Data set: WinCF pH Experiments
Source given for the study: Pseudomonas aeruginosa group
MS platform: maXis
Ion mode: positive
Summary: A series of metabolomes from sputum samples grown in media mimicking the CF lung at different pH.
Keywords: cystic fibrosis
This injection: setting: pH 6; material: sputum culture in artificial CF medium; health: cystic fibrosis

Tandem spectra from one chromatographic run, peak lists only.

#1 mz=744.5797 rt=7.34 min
184.0730:100 605.5535:23 185.0755:17 133.0832:12 606.5632:12 603.5302:11 413.2588:9 175.1442:9 97.1048:9 683.4889:9 271.3253:8 199.1765:8 273.0667:8 311.7470:8

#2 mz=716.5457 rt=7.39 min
184.0736:100 133.0853:57 575.4993:37 177.1133:32 503.3034:25 577.5303:21 315.2281:15 347.2758:14 383.2643:14 111.1213:14 168.0673:14 304.2681:14 395.2567:14 97.0983:13

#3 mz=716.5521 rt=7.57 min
184.0724:100 133.0848:32 177.1135:26 577.5278:19 131.0659:15 265.1632:14 134.0905:13 365.2838:11 575.4985:11 537.5125:10 575.5152:10 149.0774:10 248.0253:10 574.5037:9

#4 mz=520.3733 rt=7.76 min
348.3614:100 155.0115:35 263.2885:19 502.3716:19 123.8453:17 120.9579:17 235.2433:16 367.3700:16 309.3055:16 383.3518:16 144.0718:15 270.2687:15 184.0725:15 267.2252:15

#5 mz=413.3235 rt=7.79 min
413.3249:100 119.0874:17 264.2767:11 385.7314:11 163.0163:10 315.2774:10 196.1278:10 174.0517:10 347.1276:10 104.0524:10 324.1878:10 184.0832:10 107.9715:9 395.3040:9

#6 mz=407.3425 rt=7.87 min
407.3423:100 184.0727:26 182.0813:7 105.0760:7 261.9616:6 98.9885:6 166.1222:6 125.0042:5 131.0867:5 355.2181:5 99.1064:5 347.3646:5 110.9495:5 377.0438:5

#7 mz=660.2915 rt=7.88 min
521.5139:100 660.2866:89 264.2683:82 502.4952:71 130.0953:57 551.0345:54 131.1163:53 132.1082:52 520.5159:49 119.0874:45 133.0836:45 142.0226:45 109.0980:43 184.0758:43

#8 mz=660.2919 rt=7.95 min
660.2878:100 184.0749:22 520.4962:21 520.6003:20 391.2789:18 520.7635:16 363.2537:16 164.9277:16 376.3221:16 478.3276:15 317.1293:15 502.4963:15 155.0975:15 143.1048:15

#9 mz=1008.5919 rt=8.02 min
372.2905:100 373.2923:37 373.3591:10 659.2744:9 326.3603:7 724.6272:7 310.3205:7 319.2392:7 183.1009:6 784.5922:6 353.2972:6 377.3173:6 475.1334:6 374.3999:6

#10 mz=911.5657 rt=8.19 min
553.2537:100 554.2647:48 477.3893:14 555.2765:14 370.2623:13 338.8413:12 489.3020:12 283.0302:12 752.5607:12 655.5580:12 519.3952:11 671.4889:11 784.5759:11 190.0432:11

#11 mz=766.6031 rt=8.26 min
184.0723:100 185.0755:21 250.1739:11 186.0751:8 362.3033:4 626.5166:4 624.4844:4 185.1045:4 409.3242:4 707.5002:4 266.1797:3 146.9816:3 99.0468:3 184.1163:3

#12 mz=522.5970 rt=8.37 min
522.6022:100 184.0777:17 313.2764:14 129.0535:13 181.0280:13 350.3800:13 419.2468:13 423.3554:13 464.5139:13 259.1002:12 145.0617:12 107.0874:12 155.0187:12 162.9938:12
